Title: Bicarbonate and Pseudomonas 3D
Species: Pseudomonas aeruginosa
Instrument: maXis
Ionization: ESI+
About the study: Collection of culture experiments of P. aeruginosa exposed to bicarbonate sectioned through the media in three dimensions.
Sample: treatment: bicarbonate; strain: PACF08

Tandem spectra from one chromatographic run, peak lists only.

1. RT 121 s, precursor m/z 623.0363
mass: [623.0329, 596.3177, 559.0339, 558.0335, 540.0082, 539.1874, 475.9839, 395.0166, 361.1706, 352.9561, 334.0150, 332.9493, 266.9340, 113.0932]
intensity: [32, 28, 29, 27, 100, 28, 54, 29, 27, 29, 32, 33, 35, 37]

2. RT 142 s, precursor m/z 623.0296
mass: [568.4924, 541.0171, 540.0090, 477.9921, 439.0402, 386.4670, 382.3904, 330.0202, 328.8044, 299.1902, 206.9726, 192.9404, 167.9390, 152.0706]
intensity: [54, 60, 100, 66, 63, 54, 56, 55, 52, 71, 76, 69, 59, 57]

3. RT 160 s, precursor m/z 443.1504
mass: [353.1054, 349.1238, 299.0970, 296.9386, 259.0974, 234.0732, 233.0697, 213.0909, 211.0819, 171.0755, 152.0607, 147.0025, 136.0622, 124.0823]
intensity: [10, 9, 8, 8, 8, 25, 100, 9, 9, 8, 16, 10, 9, 8]

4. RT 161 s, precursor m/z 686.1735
mass: [649.2497, 574.0172, 508.3339, 478.0970, 477.0995, 476.2007, 476.1573, 476.0906, 475.1016, 474.1022, 461.0730, 190.0985, 169.0949, 110.0738]
intensity: [14, 13, 12, 14, 38, 13, 15, 100, 14, 15, 19, 15, 12, 14]

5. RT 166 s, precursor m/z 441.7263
mass: [287.1424, 270.1621, 245.7960, 242.1510, 242.0397, 233.0684, 218.1258, 216.0960, 212.1432, 197.1013, 183.1150, 127.0860, 104.0522, 86.0936]
intensity: [13, 20, 16, 13, 14, 100, 13, 14, 13, 13, 13, 18, 22, 13]

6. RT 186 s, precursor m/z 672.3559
mass: [596.6518, 506.2961, 459.2161, 458.2273, 360.1602, 359.1559, 342.1339, 297.1990, 262.1060, 245.0807, 244.0923, 226.1183, 197.1258, 141.0626]
intensity: [11, 11, 13, 13, 23, 100, 31, 15, 22, 15, 13, 38, 15, 10]

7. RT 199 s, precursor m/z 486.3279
mass: [364.2140, 353.0867, 325.1916, 307.9588, 237.9072, 213.1572, 199.1773, 199.1444, 185.1635, 185.0982, 171.1482, 168.1270, 130.0692, 129.1008]
intensity: [17, 18, 21, 17, 16, 26, 27, 100, 36, 26, 24, 17, 19, 24]

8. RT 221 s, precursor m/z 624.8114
mass: [623.0347, 622.0289, 604.1094, 577.2460, 542.7657, 510.2809, 477.7462, 414.2073, 407.7277, 361.1630, 337.6942, 332.2300, 189.1351, 173.0964]
intensity: [19, 100, 15, 17, 19, 14, 16, 17, 17, 14, 17, 14, 20, 19]

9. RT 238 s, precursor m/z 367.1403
mass: [367.1448, 238.1017, 232.1026, 231.0227, 229.0691, 212.2706, 212.0908, 211.0867, 185.0460, 183.0925, 182.0809, 181.0952, 120.0874, 110.0697]
intensity: [25, 12, 12, 11, 11, 11, 27, 100, 11, 12, 12, 11, 12, 11]

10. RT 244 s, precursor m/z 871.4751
mass: [871.4802, 755.3903, 754.3962, 554.2941, 526.2864, 444.2587, 443.2500, 383.2304, 326.1728, 316.1547, 298.1651, 298.1364, 231.1693, 213.0945]
intensity: [44, 14, 18, 15, 17, 33, 100, 18, 27, 17, 14, 17, 17, 23]

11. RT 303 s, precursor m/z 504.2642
mass: [504.2668, 488.2918, 487.2576, 486.2574, 471.2858, 459.2678, 458.7483, 442.2788, 406.2382, 387.1898, 357.1359, 344.1241, 281.1336, 258.1288]
intensity: [100, 15, 17, 37, 14, 16, 14, 18, 13, 15, 14, 17, 30, 14]

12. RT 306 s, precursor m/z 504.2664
mass: [504.2624, 496.2784, 486.2551, 484.3637, 431.2689, 356.8765, 356.2121, 281.1433, 279.1548, 265.9927, 157.0497, 130.0895, 123.0679, 116.0462]
intensity: [100, 12, 18, 12, 14, 12, 12, 23, 20, 13, 14, 14, 18, 14]

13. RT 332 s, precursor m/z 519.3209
mass: [501.1795, 484.2066, 479.1895, 466.2461, 464.2439, 447.2494, 438.5234, 266.1583, 262.1740, 261.1683, 260.1632, 189.1295, 162.0537, 84.9556]
intensity: [9, 11, 9, 11, 9, 9, 9, 11, 14, 19, 100, 10, 9, 10]

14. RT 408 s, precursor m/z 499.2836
mass: [499.2883, 478.3240, 438.2175, 437.2023, 418.8401, 357.1873, 353.2284, 339.2872, 314.2943, 184.0740, 164.0149, 124.9984, 120.9698, 104.1058]
intensity: [42, 19, 16, 17, 17, 23, 14, 41, 15, 100, 17, 21, 14, 16]

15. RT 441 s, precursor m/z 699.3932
mass: [699.3925, 553.3295, 503.2486, 408.2871, 407.2788, 357.1902, 333.1145, 316.1035, 315.1063, 239.0891, 211.1323, 184.0723, 171.1379, 161.1365]
intensity: [100, 13, 15, 15, 34, 5, 5, 7, 36, 5, 12, 12, 9, 5]

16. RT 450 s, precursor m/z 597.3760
mass: [595.3882, 321.2377, 321.2027, 320.2286, 319.2241, 318.1201, 317.1127, 301.1409]
intensity: [6, 7, 10, 25, 100, 4, 8, 19]

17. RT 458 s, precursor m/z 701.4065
mass: [701.4070, 556.3486, 555.3477, 532.2838, 531.2834, 503.2481, 409.2885, 333.1089, 315.1017, 271.0808, 200.0759, 185.0785, 184.0738, 182.1585]
intensity: [100, 13, 13, 6, 6, 12, 15, 6, 18, 5, 7, 6, 54, 5]

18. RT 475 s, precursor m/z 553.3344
mass: [553.3319, 506.2965, 408.2837, 407.2767, 360.2076, 358.1900, 357.1868, 347.2263, 321.2431, 317.9379, 309.2472, 291.2261, 211.1295, 187.0598]
intensity: [100, 14, 12, 43, 12, 22, 33, 12, 13, 12, 14, 14, 34, 13]

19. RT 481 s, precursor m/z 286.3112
mass: [272.0901, 189.0762, 188.0708, 186.0559, 176.0690, 175.0624, 163.0727, 147.0669, 146.1267, 146.0600, 141.1266, 98.9776, 95.0856, 93.0608]
intensity: [11, 13, 49, 22, 16, 100, 11, 19, 10, 38, 11, 10, 11, 11]

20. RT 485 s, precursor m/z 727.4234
mass: [727.4259, 666.5136, 581.3583, 467.3507, 445.2137, 435.3065, 427.2106, 419.2680, 352.2474, 289.0456, 279.0094, 259.1754, 239.1879, 184.0740]
intensity: [100, 13, 16, 12, 14, 34, 16, 12, 15, 16, 14, 12, 13, 27]

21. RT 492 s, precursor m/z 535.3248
mass: [535.3251, 533.3992, 381.1556, 295.2187, 293.2037, 281.1318, 272.0215, 271.0650, 264.2909, 223.1038, 221.1219, 218.0850, 214.1372, 171.1486]
intensity: [100, 12, 12, 12, 10, 11, 10, 12, 14, 12, 11, 10, 11, 12]

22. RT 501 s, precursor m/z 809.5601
mass: [809.5602, 749.5016, 736.3294, 552.5091, 378.1884, 355.0170, 291.2360, 227.2107, 185.0771, 184.0736, 146.9843, 133.0824, 124.9986, 89.0587]
intensity: [36, 5, 5, 9, 7, 5, 9, 6, 13, 100, 8, 10, 8, 6]

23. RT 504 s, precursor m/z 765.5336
mass: [765.5316, 762.5973, 627.5322, 563.2955, 401.2356, 391.2724, 363.2589, 355.2379, 349.2420, 341.3055, 285.2761, 185.0774, 184.0739, 87.0980]
intensity: [70, 13, 30, 12, 13, 12, 13, 13, 13, 17, 13, 22, 100, 12]

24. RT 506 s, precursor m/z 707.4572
mass: [415.3394, 407.2763, 379.3366, 378.3336, 293.1225, 239.0951, 227.1970, 199.1685, 191.1815, 185.0802, 184.0742, 181.1616, 163.1463, 111.0446]
intensity: [12, 10, 12, 15, 16, 14, 13, 22, 9, 11, 100, 13, 13, 11]

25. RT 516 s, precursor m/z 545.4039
mass: [545.4044, 543.3828, 435.3657, 371.2786, 321.2286, 301.1407, 263.1947, 249.1481, 228.9938, 225.2254, 207.0696, 203.0901, 197.9113, 143.9839]
intensity: [100, 23, 15, 15, 12, 12, 12, 16, 13, 13, 13, 16, 14, 13]

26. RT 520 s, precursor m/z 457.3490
mass: [457.3499, 371.2617, 358.1845, 327.2126, 315.0310, 264.2321, 231.0708, 218.0022, 217.0377, 215.0189, 189.1595, 178.0132, 109.1063, 81.0693]
intensity: [100, 9, 8, 10, 8, 8, 8, 8, 8, 11, 9, 8, 11, 9]

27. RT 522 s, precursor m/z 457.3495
mass: [457.3486, 455.4991, 364.1151, 352.2838, 297.1644, 233.2332, 189.1704, 189.1149, 186.1479, 177.1602, 167.0332, 138.0546, 131.0912, 115.0825]
intensity: [100, 20, 13, 13, 14, 16, 17, 15, 15, 19, 15, 14, 14, 14]

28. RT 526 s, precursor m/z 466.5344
mass: [466.5354, 464.3297, 423.4291, 412.2757, 353.2474, 344.8472, 336.1763, 321.7275, 298.0563, 263.1929, 255.8504, 226.0016, 199.0258, 184.0719]
intensity: [100, 10, 9, 10, 9, 11, 9, 9, 11, 9, 9, 11, 10, 12]

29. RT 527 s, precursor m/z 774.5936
mass: [774.5953, 603.5176, 393.3112, 331.2628, 315.2285, 211.1135, 184.0733, 177.1112, 161.1237, 151.0987, 149.9111, 134.0919, 133.0860, 89.0585]
intensity: [16, 11, 17, 11, 16, 13, 100, 40, 15, 13, 14, 24, 28, 12]

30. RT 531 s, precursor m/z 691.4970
mass: [691.4956, 689.4796, 551.5024, 547.3993, 502.2663, 383.2173, 366.1477, 361.2765, 359.2203, 347.2546, 334.1313, 325.0413, 184.0765, 121.1024]
intensity: [100, 20, 13, 14, 14, 14, 15, 16, 13, 13, 15, 14, 20, 15]

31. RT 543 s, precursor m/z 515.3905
mass: [515.3903, 505.2724, 493.5366, 467.3138, 409.9255, 363.2279, 330.2506, 205.1573, 200.1095, 194.1650, 191.0395, 183.1335, 148.0841, 95.0656]
intensity: [100, 8, 7, 7, 6, 8, 7, 6, 6, 7, 7, 6, 12, 7]

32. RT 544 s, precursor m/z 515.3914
mass: [515.3900, 512.3931, 474.4064, 467.3455, 449.4674, 381.3061, 335.2491, 257.2487, 221.2308, 213.1605, 166.1635, 135.1183, 125.0895, 117.0979]
intensity: [100, 9, 9, 8, 14, 12, 9, 19, 9, 9, 9, 11, 11, 11]

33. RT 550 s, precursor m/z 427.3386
mass: [427.3434, 406.9611, 325.3324, 324.3276, 281.3012, 222.1157, 209.1341, 160.1061, 141.0910, 134.1058, 132.1015, 109.0959, 106.0731, 95.0882]
intensity: [100, 18, 32, 52, 15, 14, 17, 17, 18, 14, 16, 16, 14, 27]

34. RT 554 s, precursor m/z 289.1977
mass: [289.1964, 230.1170, 188.0706, 187.0588, 176.0658, 175.0631, 174.0557, 149.1358, 147.0686, 146.0608, 142.0693, 133.0502, 130.0641, 128.0728]
intensity: [42, 9, 49, 10, 25, 100, 10, 8, 32, 9, 9, 10, 12, 8]

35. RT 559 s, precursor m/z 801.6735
mass: [801.6847, 661.5945, 660.6053, 620.5995, 602.5930, 524.5962, 401.2596, 401.1919, 345.1946, 252.2686, 185.0766, 184.0735, 159.9730, 139.0375]
intensity: [12, 8, 10, 9, 11, 8, 8, 8, 8, 8, 8, 100, 9, 8]

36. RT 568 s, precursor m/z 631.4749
mass: [631.4763, 629.5649, 421.2726, 417.2149, 407.2546, 377.2845, 373.3105, 317.1627, 307.1469, 275.2370, 264.2682, 238.1161, 137.1292, 125.0875]
intensity: [100, 14, 15, 14, 13, 14, 13, 13, 15, 14, 14, 16, 12, 15]

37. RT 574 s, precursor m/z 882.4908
mass: [882.4879, 880.4901, 880.4770, 473.0984, 472.1127, 471.0988, 469.1351, 306.9766, 305.9815, 287.0009, 283.1614, 128.1446, 104.1094, 86.0991]
intensity: [29, 25, 18, 21, 19, 24, 25, 35, 100, 16, 16, 19, 18, 17]

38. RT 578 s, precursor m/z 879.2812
mass: [875.5742, 604.5295, 577.5130, 474.1081, 473.1058, 472.1094, 471.1045, 374.1362, 305.9818, 286.0318, 284.0019, 268.0030, 172.1353, 172.1170]
intensity: [9, 8, 16, 8, 49, 21, 100, 7, 30, 10, 10, 14, 7, 15]

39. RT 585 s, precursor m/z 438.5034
mass: [438.5043, 423.2367, 315.1829, 282.2755, 254.2440, 249.1072, 240.2122, 202.1252, 192.1485, 145.0975, 140.1505, 109.0978, 101.0625, 96.0918]
intensity: [100, 11, 10, 10, 15, 10, 10, 11, 11, 10, 12, 10, 11, 10]

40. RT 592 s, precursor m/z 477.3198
mass: [477.3265, 475.3748, 475.1989, 429.3693, 326.3467, 291.2899, 172.1143, 147.1126, 147.0531, 124.0863, 109.0999, 95.0850, 89.0811, 83.1007]
intensity: [100, 61, 34, 46, 49, 35, 54, 36, 43, 42, 42, 44, 34, 35]

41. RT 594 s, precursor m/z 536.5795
mass: [536.5768, 489.8035, 283.2648, 282.2792, 270.3219, 270.2761, 264.2693, 177.1682, 125.0720, 116.0534, 114.1419, 109.1040, 108.0952, 68.0637]
intensity: [100, 15, 10, 24, 12, 10, 12, 10, 11, 10, 14, 9, 11, 10]

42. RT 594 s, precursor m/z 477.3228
mass: [477.3232, 475.3735, 475.3177, 256.2630, 254.1298, 228.2341, 225.1476, 164.1607, 153.0596, 149.1333, 137.1312, 137.0110, 125.0611, 95.0869]
intensity: [74, 66, 62, 100, 55, 70, 50, 53, 79, 55, 50, 50, 77, 61]

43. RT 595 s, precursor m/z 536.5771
mass: [536.5742, 533.4926, 533.3831, 492.5395, 408.7957, 318.7926, 284.2885, 282.2855, 266.9468, 264.2666, 202.1026, 120.0611, 111.1169, 105.0684]
intensity: [100, 10, 14, 9, 12, 13, 19, 11, 10, 13, 9, 9, 10, 14]

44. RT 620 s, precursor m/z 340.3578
mass: [340.3575, 284.2907, 259.2063, 252.3051, 200.0817, 198.0680, 189.1269, 179.1078, 142.0775, 121.1024, 109.1000, 107.0521, 98.0975, 88.0770]
intensity: [100, 15, 7, 7, 7, 7, 7, 8, 7, 8, 7, 8, 7, 10]

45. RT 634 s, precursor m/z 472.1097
mass: [472.1100, 470.5079, 469.5307, 429.3727, 286.0346, 244.2663, 227.2034, 198.0905, 173.1196, 172.1163, 128.1630, 116.0764, 116.0527, 101.0752]
intensity: [48, 21, 18, 21, 16, 22, 15, 16, 19, 89, 16, 16, 100, 16]

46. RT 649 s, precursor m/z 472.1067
mass: [472.1020, 470.3968, 455.4162, 320.2707, 286.0402, 264.1190, 240.2645, 205.1944, 174.1203, 173.1201, 172.1182, 168.1861, 165.1069, 116.0521]
intensity: [56, 16, 15, 16, 42, 19, 15, 15, 16, 16, 100, 19, 15, 21]

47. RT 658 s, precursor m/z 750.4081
mass: [750.4067, 712.3813, 711.6100, 711.3791, 710.3840, 709.3783, 606.5510, 288.1910, 271.1073, 260.1680, 230.1384, 227.2316, 184.0746, 164.0107]
intensity: [11, 17, 10, 40, 55, 100, 21, 12, 10, 11, 10, 10, 17, 10]

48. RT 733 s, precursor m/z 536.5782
mass: [536.5753, 534.5471, 526.3459, 493.3566, 382.8141, 373.3911, 281.8219, 261.2586, 240.2742, 135.1208, 109.1001, 101.0730, 100.0882, 97.0667]
intensity: [100, 13, 11, 9, 9, 9, 10, 12, 12, 9, 9, 10, 12, 11]

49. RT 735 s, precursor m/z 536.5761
mass: [536.5787, 413.3258, 299.0650, 284.2924, 256.2678, 233.0786, 200.2054, 184.9783, 166.1764, 158.9613, 150.0695, 147.0652, 101.0724, 90.9766]
intensity: [100, 17, 26, 32, 19, 17, 17, 16, 18, 18, 19, 18, 18, 16]

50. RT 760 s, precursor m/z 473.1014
mass: [473.1028, 471.4131, 471.3659, 471.3273, 471.1017, 428.8653, 415.2914, 286.0403, 259.1241, 217.2045, 174.1096, 172.1166, 116.0514, 109.0998]
intensity: [52, 34, 25, 20, 61, 18, 20, 21, 19, 20, 36, 100, 46, 18]

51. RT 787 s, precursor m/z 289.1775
mass: [242.2466, 204.1309, 190.0949, 188.0710, 176.0640, 175.0643, 166.0966, 149.0929, 148.0888, 147.0684, 125.0739, 124.0877, 107.0613, 84.0420]
intensity: [26, 25, 35, 39, 25, 88, 32, 36, 46, 44, 21, 100, 43, 24]

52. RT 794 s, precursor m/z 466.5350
mass: [466.5375, 366.7219, 242.2807, 238.0819, 212.0851, 207.1267, 206.0496, 203.0930, 199.0369, 184.0705, 170.0137, 109.0999, 98.0679, 86.0985]
intensity: [100, 13, 19, 14, 14, 19, 17, 13, 13, 17, 13, 17, 16, 14]

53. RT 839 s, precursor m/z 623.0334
mass: [623.0309, 569.7337, 568.2212, 556.8640, 499.7828, 492.4201, 491.2739, 482.8337, 477.3982, 471.7947, 425.3738, 421.7941, 378.3269, 294.7536]
intensity: [100, 48, 56, 46, 58, 59, 50, 68, 60, 50, 61, 45, 47, 49]
